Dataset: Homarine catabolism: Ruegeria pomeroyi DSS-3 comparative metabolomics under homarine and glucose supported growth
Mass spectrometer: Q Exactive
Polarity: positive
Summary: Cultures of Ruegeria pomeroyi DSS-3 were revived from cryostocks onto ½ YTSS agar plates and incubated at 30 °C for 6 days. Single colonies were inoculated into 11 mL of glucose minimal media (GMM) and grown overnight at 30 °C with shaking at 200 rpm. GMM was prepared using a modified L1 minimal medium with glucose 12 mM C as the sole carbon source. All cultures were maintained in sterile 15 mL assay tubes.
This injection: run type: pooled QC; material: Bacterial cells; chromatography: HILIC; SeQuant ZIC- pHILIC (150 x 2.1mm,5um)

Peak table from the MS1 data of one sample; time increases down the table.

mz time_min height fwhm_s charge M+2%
204.9130 15.30 3.4e4 128 - -
63.0642 15.32 2.6e4 201 - -
338.8854 15.32 1.8e4 23 - -
222.9111 15.34 1.9e4 126 - -
278.9949 15.39 1.9e4 22 - -
218.9842 15.42 2.2e4 203 - -
141.0004 15.47 9.4e4 53 - -
156.9907 15.47 6.8e4 7 - -
236.0720 15.47 3.7e4 90 - -
170.0269 15.47 3.0e4 4 - -
259.1474 15.47 2.5e4 12 - -
119.0831 15.50 2.3e4 10 - -
151.0866 15.53 1.7e4 35 - -
141.0003 15.55 7.1e4 7 - -
164.1262 15.58 7.8e4 83 - -
183.1016 15.58 1.6e4 36 - -
84.9119 15.60 1.8e4 148 - -
274.8938 15.61 1.6e4 9 - -
124.0413 15.63 6.4e4 23 - -
127.0729 15.63 2.5e4 156 - -
201.1023 15.63 1.8e4 69 - -
112.0621 15.65 5.2e4 18 - -
96.0561 15.65 2.3e4 20 - -
120.0559 15.65 2.0e4 16 - -
146.0932 15.65 1.6e4 13 - -
750.2933 15.68 2.9e4 14 1 -
134.0934 15.68 2.0e4 72 - -
252.0455 15.69 3.1e4 65 - -
75.1005 15.71 7.1e4 99 - -
155.1067 15.71 1.6e4 78 - -
216.0951 15.72 1.8e4 69 - -
141.0004 15.74 8.2e4 14 - -
136.0619 15.77 4.2e4 63 - -
250.0509 15.77 2.2e4 146 - -
86.0970 15.80 1.9e4 37 - -
186.1853 15.80 1.6e4 149 - -
316.1882 15.87 3.3e4 144 - -
142.9481 15.88 6.5e4 142 - -
141.0003 15.90 8.1e4 6 - -
242.9074 15.91 2.0e4 92 - -
492.3234 15.95 2.2e4 9 - -
166.1356 15.96 1.1e5 90 - -
141.0004 15.96 7.6e4 35 - -
124.0413 15.98 6.7e4 32 - -
92.0711 15.99 1.6e4 102 - -
150.1126 16.01 3.1e4 97 - -
300.8851 16.01 1.8e4 47 - -
256.2271 16.01 1.8e4 16 - -
278.9031 16.04 4.3e4 160 - -
315.9203 16.04 2.2e4 33 - -
164.9300 16.06 4.3e4 162 - -
218.9364 16.08 3.4e4 181 - -
240.9183 16.08 1.9e4 125 - -
166.1390 16.09 3.2e4 79 - -
356.8803 16.14 1.8e4 60 - -
220.9254 16.16 5.7e4 143 - -
198.9496 16.19 1.9e4 108 - -
95.0496 16.21 4.3e4 104 - -
144.9275 16.22 1.6e5 176 - -
62.9825 16.24 1.4e5 255 - -
203.0067 16.32 2.2e4 133 - -
239.9322 16.32 1.8e4 81 - -
268.8934 16.33 2.9e4 120 - -
299.9427 16.35 2.5e4 97 - -
160.9015 16.37 2.2e4 91 - -
294.9725 16.38 1.7e4 139 - -
181.0308 16.40 1.7e4 39 - -
275.9279 16.49 2.0e4 68 - -
78.9563 16.51 5.6e4 208 - -
298.9093 16.51 1.8e4 48 - -
131.1180 16.52 1.9e4 142 - -
75.0560 16.54 1.3e5 444 - -
217.9502 16.54 2.6e4 151 - -
138.0914 16.56 6.7e4 486 - -
64.0165 16.57 1.5e5 103 - -
184.9200 16.57 1.9e4 53 - -
60.0564 16.59 2.4e4 91 - -
152.1070 16.59 1.6e4 33 - -
218.8956 16.60 3.0e4 108 - -
250.8917 16.62 1.6e4 131 - -
256.1656 16.62 1.6e4 130 - -
857.2700 16.65 3.9e4 16 1 -
150.1026 16.65 1.7e4 61 - -
879.2492 16.67 1.6e4 16 - -
141.0004 16.68 7.6e4 19 - -
420.3317 16.68 1.8e4 28 - -
111.0687 16.70 1.0e5 64 - -
216.0953 16.70 1.7e4 72 - -
60.0582 16.73 2.0e5 90 - -
87.0923 16.73 6.8e4 4 - -
156.9907 16.73 4.2e4 4 - -
154.9903 16.73 2.1e4 6 - -
300.9766 16.76 2.4e4 172 - -
111.0686 16.80 1.1e5 11 - -
204.1343 16.83 2.6e4 23 - -
654.2253 16.88 3.3e4 15 - -
234.9177 16.89 3.3e4 153 - -
60.0582 16.94 1.7e5 15 - -
240.1318 16.94 2.8e4 15 - -
218.1499 16.97 1.2e5 23 1 -
